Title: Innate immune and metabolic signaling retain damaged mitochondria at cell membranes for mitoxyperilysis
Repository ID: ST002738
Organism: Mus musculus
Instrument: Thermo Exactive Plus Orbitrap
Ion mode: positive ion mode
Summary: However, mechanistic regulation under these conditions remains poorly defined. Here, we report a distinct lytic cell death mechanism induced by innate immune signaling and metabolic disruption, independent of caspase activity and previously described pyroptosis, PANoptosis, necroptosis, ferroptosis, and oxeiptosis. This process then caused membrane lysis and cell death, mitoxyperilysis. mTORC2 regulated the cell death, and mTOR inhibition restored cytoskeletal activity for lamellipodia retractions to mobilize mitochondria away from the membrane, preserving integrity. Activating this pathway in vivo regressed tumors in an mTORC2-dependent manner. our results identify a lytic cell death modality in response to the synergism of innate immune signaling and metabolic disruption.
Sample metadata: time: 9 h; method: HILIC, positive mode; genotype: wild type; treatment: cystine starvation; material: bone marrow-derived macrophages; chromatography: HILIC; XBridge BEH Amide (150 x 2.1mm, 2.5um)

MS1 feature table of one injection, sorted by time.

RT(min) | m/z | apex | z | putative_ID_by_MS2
4.70 | 175.133 | 4.8e6 | 1 |
4.70 | 135.080 | 3.7e6 | 1 |
4.70 | 389.253 | 3.6e6 | 3 |
4.74 | 251.185 | 9.8e7 | 1 |
4.74 | 488.300 | 2.2e7 | 1 |
4.74 | 296.242 | 1.6e7 | 1 |
4.74 | 441.787 | 8.0e6 | 2 |
4.74 | 117.091 | 5.8e6 | 1 |
4.74 | 273.166 | 5.7e6 | 1 |
4.74 | 294.860 | 5.1e6 | 3 |
4.82 | 300.198 | 2.8e7 | 2 |
4.82 | 599.389 | 1.4e7 | 1 |
4.82 | 274.212 | 6.2e6 | - |
4.82 | 358.258 | 4.5e6 | 1 |
4.82 | 201.123 | 4.1e6 | - |
4.82 | 246.181 | 3.8e6 | - |
4.89 | 316.211 | 2.6e8 | 1 |
4.89 | 100.063 | 5.1e6 | - |
4.89 | 72.068 | 3.8e6 | - |
4.93 | 124.087 | 1.8e8 | 1 |
4.93 | 123.079 | 1.1e8 | 1 |
4.93 | 82.052 | 8.0e7 | 1 |
4.93 | 81.045 | 2.9e7 | 1 |
4.93 | 85.040 | 2.3e7 | 1 |
4.93 | 98.071 | 6.7e6 | 1 |
4.93 | 99.055 | 6.7e6 | 1 | C4H7N2O+
4.93 | 60.045 | 5.7e6 | 1 |
4.93 | 149.082 | 5.4e6 | 1 |
4.93 | 199.144 | 5.0e6 | 1 | C10H19N2O2+
4.93 | 67.029 | 4.6e6 | - |
4.93 | 139.074 | 3.8e6 | 1 |
4.93 | 140.082 | 3.8e6 | 1 |
4.97 | 122.096 | 1.6e7 | 1 |
4.97 | 167.093 | 6.9e6 | 1 |
4.97 | 300.699 | 5.6e6 | - |
4.97 | 244.190 | 4.1e6 | - |
5.01 | 146.117 | 1.5e7 | - | C7H16NO2+
5.01 | 163.098 | 6.6e6 | - |
5.01 | 86.096 | 5.2e6 | - |
5.01 | 352.232 | 5.1e6 | 1 |
5.01 | 164.074 | 4.5e6 | - |
5.08 | 295.211 | 2.9e7 | 1 | C14H31O6+
5.08 | 111.117 | 1.8e7 | - | C8H15+
5.08 | 340.268 | 6.8e6 | 1 |
5.08 | 259.151 | 5.7e6 | 1 |
5.08 | 161.117 | 5.1e6 | - |
5.08 | 69.070 | 4.7e6 | - |
5.08 | 312.237 | 4.1e6 | - |
5.12 | 237.169 | 1.2e8 | 1 | C11H25O5+
5.12 | 282.227 | 2.2e7 | 1 |
5.12 | 175.133 | 5.1e6 | - | C9H19O3+
5.16 | 193.143 | 1.4e8 | 1 |
5.16 | 316.211 | 1.1e8 | 1 | C16H30NO5+
5.16 | 187.144 | 1.0e8 | 1 |
5.16 | 238.201 | 3.4e7 | 1 |
5.16 | 117.091 | 2.8e7 | 1 |
5.16 | 210.170 | 1.4e7 | - |
5.16 | 215.125 | 9.9e6 | - |
5.16 | 185.128 | 3.5e6 | - |
5.19 | 114.091 | 1.4e9 | 1 | C6H12NO+
5.19 | 74.096 | 3.5e8 | 1 |
5.19 | 201.159 | 2.0e8 | - | C10H21N2O2+
5.19 | 223.154 | 7.3e7 | - |
5.19 | 215.175 | 6.7e7 | - | C11H23N2O2+
5.19 | 154.122 | 5.4e7 | - | C9H16NO+
5.19 | 179.128 | 5.2e7 | - |
5.19 | 297.132 | 4.1e7 | - | C15H21O6+
5.19 | 169.133 | 2.7e7 | - |
5.19 | 431.205 | 2.1e7 | - |
5.19 | 476.263 | 1.8e7 | 1 |
5.19 | 448.232 | 1.7e7 | - |
5.19 | 103.075 | 1.5e7 | - |
5.19 | 133.065 | 1.3e7 | - |
5.19 | 183.149 | 9.5e6 | - |
5.19 | 231.170 | 9.1e6 | - |
5.19 | 97.065 | 5.3e6 | - |
5.19 | 429.190 | 5.1e6 | - |
5.19 | 115.075 | 4.2e6 | - |
5.19 | 99.044 | 4.1e6 | - |
5.19 | 199.144 | 3.8e6 | - |
5.19 | 128.107 | 3.8e6 | - |
5.19 | 118.065 | 3.8e6 | - |
5.19 | 121.101 | 3.7e6 | - |
5.19 | 137.096 | 3.5e6 | - |
5.19 | 155.106 | 3.4e6 | - |
5.23 | 145.170 | 2.3e7 | - | C8H21N2+
5.23 | 117.138 | 9.4e6 | - | C6H17N2+
5.23 | 165.138 | 8.5e6 | 1 | C10H17N2+
5.23 | 260.167 | 8.2e6 | - |
5.23 | 290.141 | 7.6e6 | - |
5.23 | 246.152 | 7.3e6 | - |
5.23 | 166.086 | 4.7e6 | - |
5.23 | 102.055 | 4.6e6 | - |
5.23 | 132.102 | 4.6e6 | - |
5.23 | 199.156 | 4.5e6 | - |
5.23 | 233.117 | 4.1e6 | - |
5.23 | 193.170 | 3.8e6 | 1 | C12H21N2+
5.23 | 258.169 | 3.5e6 | - |
5.27 | 195.122 | 5.7e7 | - |
5.27 | 344.206 | 2.9e7 | - |
